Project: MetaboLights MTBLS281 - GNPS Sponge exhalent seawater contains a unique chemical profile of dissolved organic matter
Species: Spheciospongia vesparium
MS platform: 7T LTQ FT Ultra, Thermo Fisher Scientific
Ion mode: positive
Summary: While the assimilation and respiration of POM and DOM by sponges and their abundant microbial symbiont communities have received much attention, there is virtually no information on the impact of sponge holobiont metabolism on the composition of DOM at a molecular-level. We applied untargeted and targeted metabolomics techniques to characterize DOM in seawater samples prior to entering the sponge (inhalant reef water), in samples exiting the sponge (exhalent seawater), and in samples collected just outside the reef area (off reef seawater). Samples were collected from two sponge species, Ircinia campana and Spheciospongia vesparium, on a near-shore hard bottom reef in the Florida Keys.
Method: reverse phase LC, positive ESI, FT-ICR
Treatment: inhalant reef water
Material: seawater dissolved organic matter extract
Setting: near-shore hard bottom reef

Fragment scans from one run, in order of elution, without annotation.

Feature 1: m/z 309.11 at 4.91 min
133.908	19
156.111	20
163.931	15
193.084	24
194.141	17
195.976	15
204.053	23
219.150	26
220.169	41
220.842	17
222.187	21
229.098	56
234.123	19
235.081	21
245.059	32
246.068	39
247.142	103
248.080	44
249.139	38
250.107	29
251.301	20
262.063	46
263.066	114
264.085	70
265.132	171
266.137	26
272.091	25
273.098	126
276.920	29
277.986	14
279.078	16
280.104	21
281.126	30
290.129	309
291.058	999
292.159	156

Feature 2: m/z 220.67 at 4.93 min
121.115	13
122.969	26
132.083	20
133.020	12
133.987	13
135.894	43
137.087	18
138.161	16
148.051	13
149.155	20
151.138	19
152.025	12
152.994	14
160.169	28
160.985	44
161.995	30
163.134	24
163.923	37
174.081	144
174.916	130
176.077	99
176.978	132
177.958	128
179.008	74
185.095	25
188.088	14
190.136	50
190.996	31
192.025	51
193.080	96
202.060	465
203.026	999
204.109	66
205.009	36
211.101	17
211.876	33

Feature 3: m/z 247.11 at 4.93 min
175.047	22
186.128	14
187.211	11
188.001	19
201.104	82
202.151	26
203.048	69
204.086	22
204.889	13
211.104	15
215.155	12
219.063	30
228.114	27
229.059	999
230.029	94
238.274	17

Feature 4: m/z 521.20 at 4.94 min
283.050	22
332.323	16
389.162	28
400.940	19
402.255	23
414.293	35
415.042	17
418.982	25
423.764	26
435.293	17
438.961	58
441.256	44
457.219	26
457.893	49
459.116	77
460.219	40
466.479	16
467.975	53
474.980	76
476.190	52
477.222	195
478.068	16
484.181	27
484.965	97
486.011	97
487.272	16
488.388	20
490.314	19
493.292	39
499.927	23
502.051	53
503.172	999
504.103	337
505.413	17
512.196	39
512.922	25

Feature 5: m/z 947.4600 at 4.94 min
378.770	186
387.965	70
430.120	168
461.038	135
463.326	209
465.172	95
478.948	121
486.321	225
488.845	173
499.038	121
517.186	170
551.332	116
566.286	281
591.003	254
595.146	176
609.201	146
675.284	180
720.074	168
744.433	288
757.062	387
827.859	274
832.959	110
839.035	144
845.488	111
857.200	215
859.226	133
867.562	130
884.236	339
885.480	133
891.116	101
903.106	971
911.293	67
920.093	973
928.475	292
928.994	999
929.736	204

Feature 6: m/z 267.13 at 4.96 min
139.144	17
164.096	19
166.020	70
176.170	13
177.144	10
178.105	17
179.066	84
180.982	19
182.069	16
193.144	30
193.897	11
202.157	13
203.104	17
205.098	61
207.095	47
208.026	33
209.059	11
221.072	179
222.116	38
223.009	161
224.115	32
225.039	13
230.954	110
232.249	11
235.143	13
239.096	62
246.141	16
248.281	26
249.054	999
250.094	150
258.085	24

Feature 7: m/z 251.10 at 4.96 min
137.999	22
152.046	12
153.148	14
162.007	13
163.048	12
164.956	13
173.066	10
175.100	14
177.014	31
187.097	15
189.115	24
190.061	31
191.016	43
192.062	27
193.215	19
204.181	23
205.070	127
206.039	66
207.088	100
207.980	27
209.067	28
215.154	38
216.127	14
219.149	14
221.147	24
223.102	145
232.165	110
233.063	999
234.124	110

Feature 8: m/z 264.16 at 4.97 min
134.062	17
150.108	16
159.124	16
164.009	41
174.056	13
175.149	15
176.114	26
184.031	14
190.145	28
191.089	20
192.143	15
200.156	51
201.025	17
202.087	44
203.086	15
204.131	73
205.008	18
206.108	20
208.224	20
215.072	241
218.096	132
219.066	20
220.091	95
221.030	19
222.043	21
223.042	15
228.088	66
229.085	20
232.104	91
232.944	23
235.016	15
236.092	44
244.071	21
246.061	999
247.029	125
255.231	18

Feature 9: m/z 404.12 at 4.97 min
224.113	18
286.107	21
288.148	24
293.686	15
300.164	22
302.059	23
308.195	19
312.015	15
314.096	36
315.172	20
316.094	17
324.149	38
329.871	15
330.404	28
331.158	14
332.101	24
333.238	18
341.075	32
342.057	50
342.970	22
345.185	34
346.174	19
350.283	64
350.937	48
358.004	76
359.152	64
360.081	113
361.311	40
368.111	170
368.991	348
372.247	15
376.296	16
385.222	133
386.115	999
386.988	540
394.893	16

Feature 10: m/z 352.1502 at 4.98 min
206.081	24
208.055	18
209.202	24
219.094	17
246.189	16
246.996	15
248.176	23
270.179	28
272.308	20
273.987	15
277.002	18
278.099	17
280.182	15
286.201	18
288.056	54
289.039	20
290.125	100
291.133	55
292.138	89
293.164	24
294.158	21
299.056	15
306.171	152
307.122	74
308.147	152
309.193	42
310.101	22
316.122	113
317.092	64
320.196	33
321.081	25
324.255	30
333.088	101
334.087	999
334.938	311
343.240	26

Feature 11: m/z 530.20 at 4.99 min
404.065	31
414.296	43
416.036	28
424.134	18
428.890	25
429.809	46
440.054	20
443.054	26
450.231	34
451.136	22
453.291	27
465.209	20
466.171	23
466.978	24
468.220	74
470.298	22
470.932	22
475.582	26
476.314	57
477.014	44
484.135	79
485.059	42
486.144	148
487.313	30
494.238	133
494.968	276
497.901	30
498.842	38
502.271	45
508.017	25
511.180	156
512.102	999
513.159	408
514.190	24
520.801	20
521.511	54

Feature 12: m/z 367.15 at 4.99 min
196.161	12
223.161	12
236.244	13
261.075	13
262.122	12
265.088	15
270.201	11
275.985	23
279.185	13
287.033	14
289.238	18
292.919	16
296.340	20
302.233	17
303.163	33
304.254	19
305.046	35
306.092	54
306.978	22
307.869	18
312.990	13
320.145	34
321.105	135
322.109	84
323.080	92
323.979	39
330.240	33
331.087	106
332.212	38
334.268	22
335.121	35
338.147	12
339.236	55
348.200	235
349.032	999
350.126	266

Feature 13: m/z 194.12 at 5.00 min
102.019	17
109.940	21
124.036	10
131.058	17
134.860	21
138.011	24
148.034	999
148.961	28
150.083	12
150.883	16
152.045	29
152.973	50
166.001	34
175.986	357
176.969	33

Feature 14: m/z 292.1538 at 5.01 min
95.953	29
164.143	11
178.907	12
185.044	10
187.958	12
189.203	11
190.011	11
194.147	12
200.182	17
202.200	16
206.194	12
213.002	10
218.074	26
219.229	11
228.127	19
230.130	40
231.063	11
232.088	22
233.181	13
246.120	83
247.060	57
248.139	100
249.068	15
250.185	11
256.043	61
256.944	38
260.126	18
261.045	13
262.998	18
264.180	16
273.111	18
274.106	999
275.071	141

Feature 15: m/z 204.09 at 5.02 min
83.948	15
97.017	10
97.924	12
125.912	238
126.995	13
131.948	22
132.987	11
137.985	88
142.131	20
143.119	17
143.961	63
145.089	29
146.080	11
147.011	21
147.943	24
154.063	41
158.053	104
159.093	13
159.839	96
161.121	12
162.009	103
163.103	22
167.963	152
171.959	64
174.129	22
175.962	148
185.985	999
186.933	122
189.140	42
195.088	11

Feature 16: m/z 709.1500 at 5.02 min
283.100	96
296.320	73
308.231	61
350.911	61
353.274	85
367.367	111
373.053	83
403.136	50
406.971	65
408.911	51
420.069	97
428.131	71
499.263	51
524.083	51
525.225	58
531.718	125
547.936	133
578.448	49
583.531	55
603.147	69
610.302	51
620.377	135
629.196	95
647.076	169
655.429	114
656.057	164
663.224	116
664.187	114
665.079	251
672.152	85
672.751	63
673.970	130
676.803	60
690.823	999
691.360	625
692.255	222

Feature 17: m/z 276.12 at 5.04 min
159.983	20
164.145	22
166.108	25
170.216	20
175.139	34
176.180	45
187.163	31
190.111	31
200.074	25
202.026	44
202.926	43
204.062	27
212.040	19
213.974	93
216.107	81
217.221	78
218.015	42
218.986	27
228.027	17
230.099	256
231.210	51
232.063	153
233.117	50
234.187	21
238.116	25
240.042	131
241.039	99
244.049	28
246.146	29
248.049	130
248.902	20
257.194	149
258.019	999
259.048	263
261.200	40
266.755	70

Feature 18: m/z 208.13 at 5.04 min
59.893	39
93.986	11
102.943	124
106.963	22
130.942	699
134.083	21
135.145	28
135.964	32
137.136	36
148.126	109
148.986	305
149.965	40
152.135	81
161.969	146
163.010	45
163.970	121
164.879	54
165.901	132
167.011	27
172.018	13
176.094	54
177.052	10
178.039	31
180.107	136
185.017	26
190.074	999
191.039	175
193.035	10
198.793	21

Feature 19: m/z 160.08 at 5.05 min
80.875	18
85.028	67
88.055	65
97.943	21
99.007	31
99.952	80
100.878	34
113.064	17
113.998	557
114.925	71
118.065	202
118.951	84
124.032	36
127.081	36
128.027	118
130.938	43
132.041	80
142.025	999
143.152	267

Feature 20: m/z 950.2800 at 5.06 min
366.957	161
380.279	171
454.166	105
493.864	169
533.167	50
548.531	197
565.069	188
576.127	345
656.029	444
681.981	368
702.049	515
709.717	84
720.244	342
735.312	320
752.859	103
762.737	156
770.337	216
798.031	154
815.212	57
842.095	636
858.945	147
859.750	25
868.301	111
869.215	266
886.205	170
896.560	304
931.250	35
932.130	999

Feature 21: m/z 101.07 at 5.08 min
54.895	26
55.931	93
57.920	73
71.900	30
82.945	999
83.919	143

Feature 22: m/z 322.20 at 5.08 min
122.023	27
123.089	62
170.067	18
192.039	220
193.216	16
203.213	16
205.123	22
208.089	93
218.182	28
219.950	18
231.207	17
234.200	31
235.261	17
236.194	22
238.224	21
243.162	15
244.146	22
246.041	24
250.143	17
260.112	49
261.124	47
262.216	76
263.008	32
263.996	21
276.077	167
277.060	59
278.233	110
279.191	52
286.258	82
287.170	28
290.148	35
292.280	24
294.068	97
304.094	999
305.030	400
313.310	41

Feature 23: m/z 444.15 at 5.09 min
229.179	14
308.944	26
318.164	13
338.033	20
340.259	19
347.079	13
349.093	15
362.151	18
363.293	13
364.252	52
372.136	23
374.026	13
379.270	13
380.294	14
381.160	30
382.135	73
383.044	29
384.178	30
385.306	28
390.018	17
390.960	57
398.030	98
399.128	58
400.257	102
401.080	40
402.373	13
407.277	26
408.055	136
408.993	261
415.260	14
416.171	21
424.264	24
425.237	131
426.073	999
427.020	568
435.415	28

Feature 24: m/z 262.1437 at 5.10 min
164.065	29
174.112	18
174.957	24
176.031	47
188.135	52
189.925	44
191.240	22
198.208	20
199.026	34
200.146	43
201.250	34
202.182	143
203.062	57
204.167	82
204.995	52
206.164	33
216.029	191
217.165	88
218.046	185
218.996	505
220.014	155
226.056	112
227.169	44
229.115	31
230.161	44
231.140	31
232.130	29
232.879	59
234.181	70
235.012	19
241.799	19
243.300	26
244.092	999
245.025	380
247.248	75
253.013	24

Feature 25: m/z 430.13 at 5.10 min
242.235	17
270.215	52
273.181	19
299.150	17
322.030	29
338.193	34
342.182	15
350.123	27
354.235	18
356.076	20
366.109	30
367.147	16
368.125	101
369.099	28
370.121	71
371.041	25
376.114	20
376.972	50
381.140	23
383.253	30
384.070	95
385.073	71
386.197	83
387.197	20
389.027	23
393.018	20
394.049	130
394.917	193
397.958	24
401.832	18
411.096	150
412.074	999
413.065	471
414.047	34
415.822	17
420.670	15

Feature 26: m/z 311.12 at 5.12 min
113.006	11
192.962	10
194.976	11
203.235	13
204.153	11
210.943	13
220.989	13
223.058	21
230.962	26
233.105	16
235.259	12
237.174	32
239.246	21
247.109	20
249.136	59
250.050	23
251.055	48
253.146	15
265.056	111
266.110	32
267.071	87
269.241	29
275.117	106
276.095	22
278.868	21
281.204	22
283.055	48
293.014	999
293.998	133
295.163	15
302.114	17
302.912	13

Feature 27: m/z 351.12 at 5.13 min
219.182	24
234.876	28
245.263	19
247.174	37
248.216	29
253.054	18
261.164	38
264.993	28
266.173	18
272.134	23
272.982	30
278.173	25
279.176	19
287.102	31
288.114	44
289.016	63
290.126	42
291.173	48
292.165	19
304.155	29
305.132	97
306.213	100
307.109	135
308.145	28
309.303	36
314.766	25
315.306	84
316.153	25
319.217	44
321.081	22
322.227	21
322.981	35
330.901	17
332.162	193
333.037	999
334.071	259

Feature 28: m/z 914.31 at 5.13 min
370.392	130
415.202	42
422.293	53
448.122	129
450.311	57
464.975	55
490.428	126
517.220	51
530.695	118
541.079	129
541.712	58
577.305	141
589.998	114
595.390	48
605.808	131
628.756	260
647.025	54
658.649	213
689.807	58
695.721	166
728.095	120
729.362	175
734.288	70
756.032	90
764.116	264
817.316	167
824.682	290
834.250	19
843.198	213
855.216	76
869.400	176
870.287	502
878.083	23
894.861	71
895.779	153
896.501	999

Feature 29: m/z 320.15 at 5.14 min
164.147	32
176.107	11
197.127	13
205.945	43
208.133	16
213.889	13
220.011	22
222.277	16
230.203	72
231.145	19
232.128	24
234.193	19
236.268	11
238.206	18
240.113	32
245.304	14
246.033	55
248.086	32
255.999	50
258.036	67
259.988	70
262.072	23
266.824	15
270.041	13
274.041	84
275.170	48
276.121	179
277.149	23
278.130	88
284.206	111
284.992	52
288.131	13
291.994	58
302.039	999
303.041	215
311.017	25

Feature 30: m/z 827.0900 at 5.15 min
289.126	82
294.979	261
363.198	112
373.198	110
391.783	93
401.962	78
417.366	105
430.337	95
441.069	100
448.288	228
530.925	325
539.328	141
578.107	458
623.734	125
629.200	114
635.091	89
643.819	123
685.202	62
709.134	165
718.738	95
722.370	102
724.139	135
728.903	168
742.972	179
748.323	149
762.738	167
765.260	314
767.481	122
777.212	68
781.312	116
783.113	306
783.648	274
785.248	115
791.323	218
808.247	834
809.097	999
